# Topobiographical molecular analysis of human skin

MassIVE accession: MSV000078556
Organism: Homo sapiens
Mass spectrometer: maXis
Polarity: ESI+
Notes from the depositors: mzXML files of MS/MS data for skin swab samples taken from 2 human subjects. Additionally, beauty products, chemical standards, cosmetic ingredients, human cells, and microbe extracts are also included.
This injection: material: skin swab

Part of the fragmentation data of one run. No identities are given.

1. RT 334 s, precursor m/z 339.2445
	337.1024 / 1000
	337.2305 / 137
	337.2003 / 87
	105.0349 / 64
	139.1086 / 46
	300.1710 / 38
	317.1690 / 38
	275.2588 / 35
	299.1730 / 32
	281.1501 / 29
	136.1210 / 28
	163.0759 / 28
	132.9961 / 27
	137.1319 / 27
	149.1315 / 27
	293.2125 / 27
	304.1869 / 27
	224.0828 / 26
	279.1614 / 26
	335.9123 / 26
	137.8499 / 25
	193.1263 / 25
	228.0495 / 25
	247.2096 / 25
	277.1884 / 25
	121.1051 / 24
	145.1009 / 24
	174.1337 / 24

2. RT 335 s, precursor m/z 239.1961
	163.0753 / 1000
	221.1882 / 474
	203.1792 / 389
	211.2039 / 330
	105.0320 / 296
	109.1012 / 252
	193.1957 / 241
	137.1328 / 167
	123.1159 / 156
	121.1001 / 144
	164.0766 / 122
	167.0656 / 96
	186.1017 / 96
	97.1073 / 93
	107.0350 / 89
	122.1283 / 89
	165.0953 / 89
	180.0840 / 89
	95.0824 / 85
	162.0744 / 85
	204.0549 / 85
	205.0273 / 85
	217.0760 / 85
	219.1357 / 85
	99.0823 / 81
	119.0847 / 81
	199.0057 / 81
	201.0189 / 81

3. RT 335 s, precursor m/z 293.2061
	223.1322 / 1000
	275.2023 / 497
	149.0947 / 337
	277.2179 / 251
	205.1254 / 241
	276.2009 / 241
	164.1158 / 214
	237.1476 / 198
	247.2050 / 198
	119.0847 / 193
	171.1156 / 187
	291.1885 / 187
	259.2031 / 171
	211.1329 / 155
	207.1307 / 150
	163.1103 / 139
	127.1155 / 134
	153.0935 / 134
	177.1308 / 134
	245.1819 / 134
	248.2014 / 134
	105.0675 / 128
	148.0811 / 128
	251.2081 / 128
	103.0536 / 123
	107.0535 / 123
	112.0853 / 123
	217.1551 / 123

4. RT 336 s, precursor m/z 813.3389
	813.3507 / 1000
	251.1753 / 153
	809.4377 / 145
	195.1134 / 130
	117.0692 / 115
	125.0968 / 115
	181.0923 / 115
	105.0685 / 109
	209.1485 / 100
	732.3685 / 97
	142.0802 / 91
	372.2228 / 91
	181.0163 / 80
	211.0677 / 80
	453.2286 / 80
	227.1736 / 77
	429.2402 / 77
	460.7658 / 77
	488.7956 / 77
	811.3674 / 77
	99.0428 / 74
	162.0947 / 74
	196.1236 / 74
	205.0472 / 74
	249.0636 / 74
	333.1952 / 74
	341.2113 / 74
	414.2968 / 74

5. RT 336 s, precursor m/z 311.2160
	293.2105 / 1000
	275.1992 / 320
	294.2114 / 287
	295.2250 / 222
	277.2128 / 168
	123.0808 / 134
	247.2058 / 121
	296.2930 / 106
	225.2211 / 91
	291.2017 / 89
	309.2084 / 86
	179.1008 / 82
	248.2093 / 80
	171.1041 / 69
	238.1262 / 65
	206.0049 / 63
	141.1278 / 60
	259.1828 / 60
	149.0577 / 58
	149.0975 / 58
	141.0947 / 56
	177.1585 / 56
	97.0995 / 54
	117.0733 / 54
	179.1403 / 54
	189.1041 / 54
	91.0511 / 52
	105.0686 / 52

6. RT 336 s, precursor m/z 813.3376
	105.0695 / 1000
	129.0727 / 933
	811.4633 / 933
	243.0261 / 911
	810.4625 / 867
	145.1044 / 822
	372.2238 / 800
	503.2997 / 800
	305.1828 / 733
	652.3253 / 689
	809.4780 / 689
	176.1570 / 667
	277.1785 / 667
	513.2487 / 667
	712.9510 / 667
	811.3300 / 644
	409.2296 / 622
	432.2358 / 622
	107.0494 / 600
	267.1197 / 600
	556.7925 / 600
	732.3496 / 600
	195.1235 / 578
	215.0217 / 578
	254.1313 / 578
	263.1411 / 578
	315.2111 / 578
	196.0494 / 555

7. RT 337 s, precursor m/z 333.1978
	149.0592 / 1000
	105.0330 / 286
	333.2004 / 199
	150.0621 / 185
	331.1889 / 57
	106.0336 / 36
	139.1133 / 34
	169.0992 / 30
	222.8879 / 30
	280.2420 / 30
	149.1315 / 29
	168.1105 / 29
	133.0855 / 28
	139.0031 / 28
	161.1342 / 28
	255.2418 / 28
	277.1388 / 28
	295.2449 / 28
	296.1988 / 28
	189.1737 / 26
	207.1736 / 26
	277.0957 / 26
	317.2156 / 26
	141.1207 / 25
	190.0854 / 25
	228.1395 / 25
	314.2552 / 25
	330.2249 / 25

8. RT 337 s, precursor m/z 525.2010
	525.2075 / 1000
	491.2953 / 84
	493.2715 / 76
	523.3113 / 63
	127.0770 / 59
	419.2647 / 59
	459.2648 / 59
	523.2799 / 59
	151.0801 / 57
	212.0959 / 57
	303.1925 / 57
	341.2076 / 53
	492.2918 / 53
	505.3551 / 53
	319.2372 / 51
	475.3184 / 51
	95.0921 / 50
	121.0693 / 50
	137.0644 / 50
	149.0999 / 50
	262.1584 / 50
	357.1781 / 50
	183.1410 / 48
	313.2209 / 48
	161.0989 / 46
	235.1352 / 46
	124.1137 / 44
	179.1062 / 44

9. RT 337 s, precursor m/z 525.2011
	525.2073 / 1000
	523.3456 / 53
	137.0899 / 51
	449.2939 / 51
	187.1073 / 47
	466.2916 / 46
	507.3496 / 46
	469.3454 / 39
	466.3217 / 37
	467.3255 / 37
	221.1578 / 35
	522.3236 / 35
	397.2131 / 34
	489.3647 / 34
	295.1885 / 33
	328.2408 / 33
	491.3233 / 33
	523.2388 / 33
	169.9793 / 32
	293.1724 / 32
	373.2756 / 32
	471.3381 / 32
	493.3023 / 32
	511.3178 / 32
	222.1523 / 30
	249.0635 / 30
	261.0296 / 30
	261.1166 / 30

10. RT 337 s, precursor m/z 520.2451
	163.0747 / 1000
	117.0900 / 390
	105.0303 / 380
	221.1145 / 322
	104.1056 / 278
	184.0746 / 254
	517.3089 / 249
	164.0776 / 239
	193.1235 / 205
	518.3138 / 200
	281.1246 / 190
	363.2548 / 185
	485.3097 / 185
	207.0651 / 181
	265.1133 / 156
	503.2282 / 156
	369.1328 / 146
	502.3146 / 141
	199.1515 / 137
	197.1840 / 132
	222.1375 / 132
	225.0986 / 132
	335.3277 / 132
	391.2052 / 132
	101.0612 / 127
	148.1231 / 127
	280.2439 / 122
	419.7043 / 122

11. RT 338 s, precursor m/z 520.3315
	520.3386 / 1000
	184.0726 / 231
	104.1060 / 133
	124.9984 / 71
	163.0759 / 47
	502.3276 / 46
	117.0889 / 31
	105.0330 / 27
	98.9835 / 26
	193.1235 / 23
	164.0763 / 18
	105.1099 / 17
	503.3290 / 16
	505.3537 / 14
	469.3342 / 13
	517.3156 / 13
	427.1707 / 12
	221.1177 / 11
	185.0734 / 11
	369.1302 / 11
	503.2370 / 10
	337.2758 / 10
	253.1360 / 9
	258.1112 / 9
	504.3313 / 9
	184.1028 / 8
	223.1343 / 8
	481.4911 / 8

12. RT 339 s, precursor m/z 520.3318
	520.3379 / 1000
	184.0716 / 176
	163.0735 / 140
	104.1063 / 107
	502.3256 / 49
	117.0900 / 47
	124.9996 / 43
	221.1178 / 38
	503.3280 / 32
	105.0331 / 31
	239.1327 / 22
	517.2961 / 21
	207.1364 / 21
	265.1042 / 20
	107.0815 / 19
	487.3330 / 19
	135.1138 / 19
	290.1429 / 18
	166.0611 / 18
	258.1146 / 17
	517.3970 / 17
	323.1459 / 17
	337.2649 / 17
	249.1470 / 16
	413.2719 / 15
	363.6740 / 15
	505.3420 / 14
	504.3298 / 14

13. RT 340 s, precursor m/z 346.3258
	346.3304 / 1000
	328.3185 / 464
	310.3102 / 446
	163.0732 / 289
	311.3100 / 217
	149.0582 / 211
	105.0332 / 126
	106.0405 / 117
	344.3437 / 114
	311.2175 / 93
	312.1512 / 90
	100.0822 / 84
	292.3048 / 78
	125.0958 / 75
	246.0574 / 75
	109.1039 / 72
	164.0777 / 72
	169.1199 / 72
	329.3212 / 72
	177.0923 / 69
	233.1911 / 69
	240.1553 / 69
	344.2478 / 69
	120.0913 / 66
	133.1069 / 66
	166.1622 / 66
	183.0388 / 66
	305.2870 / 66

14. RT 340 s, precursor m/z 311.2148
	293.2105 / 1000
	294.2116 / 238
	211.1337 / 168
	309.1326 / 159
	295.2219 / 113
	271.2656 / 107
	291.2124 / 101
	195.1429 / 93
	275.1992 / 84
	229.1948 / 78
	111.0468 / 75
	266.2074 / 75
	309.2005 / 72
	193.1392 / 70
	106.0357 / 67
	248.2041 / 67
	121.1065 / 64
	141.1325 / 64
	201.0386 / 64
	289.1447 / 64
	293.1645 / 64
	295.1595 / 64
	95.0885 / 61
	110.1008 / 61
	151.0728 / 61
	177.1638 / 61
	209.1586 / 61
	244.9484 / 61

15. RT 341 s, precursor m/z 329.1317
	149.0586 / 1000
	163.0736 / 271
	119.0485 / 182
	105.0332 / 129
	293.2096 / 105
	286.2771 / 77
	151.1078 / 75
	123.1146 / 73
	327.2188 / 73
	285.2772 / 69
	175.1505 / 58
	295.2224 / 52
	186.9326 / 51
	284.1363 / 51
	296.2224 / 51
	153.1259 / 49
	137.0923 / 47
	141.1349 / 47
	219.2155 / 47
	237.2285 / 47
	275.1977 / 47
	121.1022 / 45
	197.0445 / 45
	208.1879 / 45
	270.2221 / 45
	106.0766 / 43
	131.0840 / 43
	155.1060 / 43

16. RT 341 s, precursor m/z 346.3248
	163.0751 / 1000
	149.0583 / 409
	164.0796 / 319
	105.0311 / 272
	328.3195 / 183
	329.3181 / 183
	280.2654 / 136
	305.1773 / 108
	119.0877 / 100
	99.0863 / 93
	263.2347 / 93
	285.1157 / 90
	121.0020 / 86
	140.1117 / 86
	179.1009 / 86
	221.1934 / 86
	275.0246 / 86
	312.2566 / 86
	329.2286 / 86
	107.0350 / 82
	119.0517 / 82
	191.1477 / 82
	326.2638 / 82
	91.0549 / 79
	92.0555 / 79
	211.1676 / 79
	233.1517 / 79
	95.0882 / 75

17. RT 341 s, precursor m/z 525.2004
	525.2021 / 1000
	523.2899 / 218
	523.3284 / 211
	227.1647 / 207
	291.1920 / 147
	133.1062 / 128
	161.0964 / 124
	511.3333 / 120
	398.2204 / 117
	171.1141 / 113
	391.1976 / 105
	490.3634 / 105
	507.3640 / 105
	509.2870 / 105
	295.1938 / 102
	95.0863 / 98
	469.3364 / 98
	143.1012 / 94
	179.1434 / 94
	199.1488 / 94
	470.2715 / 94
	169.0631 / 90
	193.1595 / 90
	199.1095 / 90
	391.1465 / 90
	466.7772 / 90
	485.2111 / 90
	99.0388 / 86

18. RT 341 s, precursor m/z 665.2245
	351.1177 / 1000
	337.1024 / 456
	338.1068 / 228
	663.3309 / 147
	352.1212 / 140
	365.1274 / 137
	663.4124 / 137
	317.2157 / 111
	661.3954 / 111
	413.2979 / 104
	615.4285 / 104
	353.2588 / 101
	463.2857 / 101
	495.7697 / 101
	167.1144 / 94
	179.1594 / 94
	207.1136 / 91
	353.1220 / 91
	661.3231 / 91
	125.0988 / 88
	205.1555 / 88
	440.6591 / 85
	123.1168 / 81
	267.0872 / 81
	292.1920 / 81
	456.2805 / 81
	547.3548 / 81
	561.0228 / 81

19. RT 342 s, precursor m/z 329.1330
	149.0583 / 1000
	163.0749 / 433
	105.0333 / 265
	119.0477 / 265
	164.0754 / 118
	295.2247 / 89
	285.2845 / 79
	120.0546 / 77
	91.0544 / 68
	327.3307 / 59
	327.2520 / 54
	95.0282 / 48
	163.1062 / 47
	213.0961 / 45
	314.1884 / 45
	147.0798 / 41
	171.0959 / 41
	219.2043 / 41
	223.2146 / 41
	279.2348 / 41
	119.0109 / 39
	123.0793 / 39
	149.1291 / 39
	181.1261 / 39
	183.1707 / 39
	185.1510 / 39
	253.2194 / 39
	303.2881 / 39

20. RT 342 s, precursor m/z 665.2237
	351.1190 / 1000
	337.1050 / 512
	352.1209 / 240
	338.1057 / 104
	663.4157 / 92
	663.3413 / 86
	163.1113 / 65
	209.1357 / 65
	339.1119 / 61
	227.1244 / 60
	353.1179 / 60
	333.1906 / 54
	109.0699 / 43
	291.1565 / 43
	354.1711 / 43
	105.0706 / 41
	391.2554 / 41
	483.3662 / 41
	365.1396 / 40
	119.0825 / 38
	145.1051 / 38
	416.6514 / 38
	209.1558 / 37
	217.0702 / 37
	218.0438 / 37
	421.3069 / 37
	455.2744 / 37
	491.1193 / 37

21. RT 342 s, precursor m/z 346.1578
	163.0750 / 1000
	149.0588 / 403
	105.0330 / 359
	119.0483 / 310
	164.0776 / 134
	150.0613 / 82
	91.0535 / 80
	135.1217 / 60
	244.1526 / 60
	223.1285 / 58
	92.0593 / 56
	120.0521 / 56
	262.1102 / 56
	294.7806 / 53
	308.2610 / 53
	313.2763 / 53
	344.2959 / 53
	196.1107 / 51
	289.1922 / 51
	313.2324 / 51
	106.0360 / 49
	209.1616 / 49
	211.1589 / 49
	143.0879 / 47
	167.0836 / 47
	213.1658 / 47
	227.1772 / 47
	287.0863 / 47

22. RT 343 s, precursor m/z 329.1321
	149.0582 / 1000
	163.0750 / 451
	105.0327 / 366
	119.0478 / 259
	150.0622 / 237
	275.1982 / 177
	327.3363 / 118
	95.0844 / 115
	123.1159 / 113
	294.2191 / 107
	293.2109 / 99
	209.1184 / 93
	285.2719 / 90
	123.0803 / 87
	277.2050 / 87
	291.1938 / 85
	120.0498 / 76
	151.1095 / 70
	247.2040 / 70
	266.2139 / 70
	125.1013 / 68
	135.0792 / 68
	213.1106 / 68
	250.3140 / 68
	265.2267 / 68
	286.1540 / 68
	130.9998 / 65
	133.1016 / 65

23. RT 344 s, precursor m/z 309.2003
	193.1213 / 1000
	123.0430 / 149
	194.1250 / 140
	291.1939 / 79
	293.2098 / 36
	263.1974 / 33
	265.2167 / 31
	249.1469 / 28
	133.0970 / 27
	159.1166 / 27
	199.1460 / 27
	121.0990 / 25
	247.2025 / 25
	231.2068 / 23
	292.1986 / 22
	273.1825 / 21
	267.1520 / 20

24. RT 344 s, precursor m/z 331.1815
	331.1857 / 1000
	149.0586 / 940
	105.0322 / 208
	150.0628 / 129
	106.0381 / 65
	261.2184 / 48
	151.0655 / 44
	163.0759 / 44
	123.0793 / 43
	141.1243 / 43
	227.1767 / 43
	248.2141 / 43
	259.2323 / 43
	107.0865 / 41
	155.1101 / 41
	240.2417 / 41
	163.1088 / 39
	209.1513 / 39
	217.1962 / 39
	253.0644 / 39
	239.2381 / 37
	156.1487 / 36
	175.1452 / 36
	249.1044 / 36
	277.2282 / 36
	329.2034 / 36
	141.0806 / 34
	197.0389 / 34

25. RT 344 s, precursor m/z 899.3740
	899.3846 / 1000
	277.1917 / 186
	399.3545 / 174
	296.2902 / 148
	337.2137 / 132
	210.1412 / 104
	539.2463 / 100
	397.2282 / 91
	896.4490 / 84
	479.2321 / 79
	819.3969 / 79
	309.1674 / 77
	881.5165 / 74
	897.5038 / 72
	620.9996 / 70
	117.0714 / 67
	272.1669 / 65
	780.3971 / 65
	161.1041 / 60
	273.0269 / 60
	301.0983 / 60
	366.2111 / 60
	679.8216 / 60
	868.4952 / 60
	107.0844 / 58
	111.0814 / 58
	123.0787 / 58
	197.0417 / 58

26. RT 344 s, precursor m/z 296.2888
	251.2018 / 1000
	275.2523 / 852
	257.2454 / 797
	109.0624 / 722
	128.1425 / 667
	276.1976 / 630
	124.1203 / 611
	193.2037 / 593
	237.2179 / 593
	163.0758 / 518
	167.1067 / 500
	183.0308 / 500
	245.0792 / 500
	275.1202 / 500
	219.1225 / 482
	255.2274 / 482
	119.9889 / 463
	263.2137 / 463
	107.0844 / 445
	119.0847 / 445
	198.1204 / 445
	239.2289 / 445
	255.1116 / 445
	279.1947 / 445
	131.1045 / 426
	141.1278 / 426
	175.0926 / 426
	257.0970 / 426

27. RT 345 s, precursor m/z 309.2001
	193.1220 / 1000
	194.1265 / 144
	293.2118 / 110
	275.1994 / 81
	291.1964 / 81
	230.1982 / 74
	123.0430 / 72
	195.1261 / 68
	273.1834 / 63
	267.1540 / 58
	133.1025 / 54
	191.1400 / 52
	121.1066 / 50
	179.1062 / 49
	195.1736 / 49
	125.0975 / 47
	165.0877 / 47
	237.2190 / 47
	164.1158 / 45
	97.9654 / 43
	99.0771 / 43
	147.0822 / 43
	252.1701 / 43
	160.8744 / 41
	183.1169 / 41
	245.1819 / 41
	250.1505 / 41
	307.1864 / 41

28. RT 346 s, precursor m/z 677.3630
	365.1343 / 1000
	337.1053 / 498
	677.3699 / 326
	333.2024 / 307
	366.1377 / 225
	163.0743 / 150
	675.3805 / 120
	451.3206 / 97
	657.4281 / 92
	309.1692 / 86
	335.2108 / 79
	491.3082 / 73
	233.0758 / 71
	293.2023 / 71
	674.9473 / 69
	93.0520 / 64
	239.1828 / 64
	133.0833 / 60
	227.1070 / 60
	267.1815 / 60
	338.1084 / 60
	560.3591 / 60
	338.2182 / 58
	633.6877 / 58
	658.4391 / 58
	661.4363 / 58
	177.1215 / 56
	371.8943 / 56

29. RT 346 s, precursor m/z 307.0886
	291.1944 / 1000
	165.0902 / 296
	163.0748 / 271
	263.1991 / 219
	292.1989 / 132
	245.1884 / 103
	177.1275 / 84
	205.1600 / 76
	105.0343 / 74
	153.0904 / 73
	171.1011 / 69
	193.1199 / 67
	273.1844 / 67
	261.1861 / 65
	109.1003 / 63
	172.1195 / 61
	274.1879 / 59
	255.1054 / 52
	179.1055 / 50
	99.0448 / 48
	187.1544 / 48
	142.0695 / 46
	301.8475 / 46
	123.0431 / 44
	178.1311 / 44
	233.1882 / 44
	257.1003 / 44
	263.2413 / 44

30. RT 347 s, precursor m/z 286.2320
	163.0753 / 1000
	251.1991 / 546
	105.0328 / 499
	164.0783 / 296
	269.2121 / 279
	141.1258 / 158
	233.1904 / 116
	270.2127 / 99
	271.2265 / 89
	111.1203 / 79
	153.0894 / 79
	107.0536 / 74
	162.0998 / 67
	252.1999 / 67
	107.0845 / 64
	163.1774 / 64
	168.0952 / 64
	206.2077 / 64
	109.1027 / 62
	124.9924 / 62
	125.0980 / 62
	207.1766 / 62
	245.0530 / 62
	123.1180 / 59
	155.1071 / 59
	155.9898 / 59
	248.2455 / 59
	127.1107 / 57
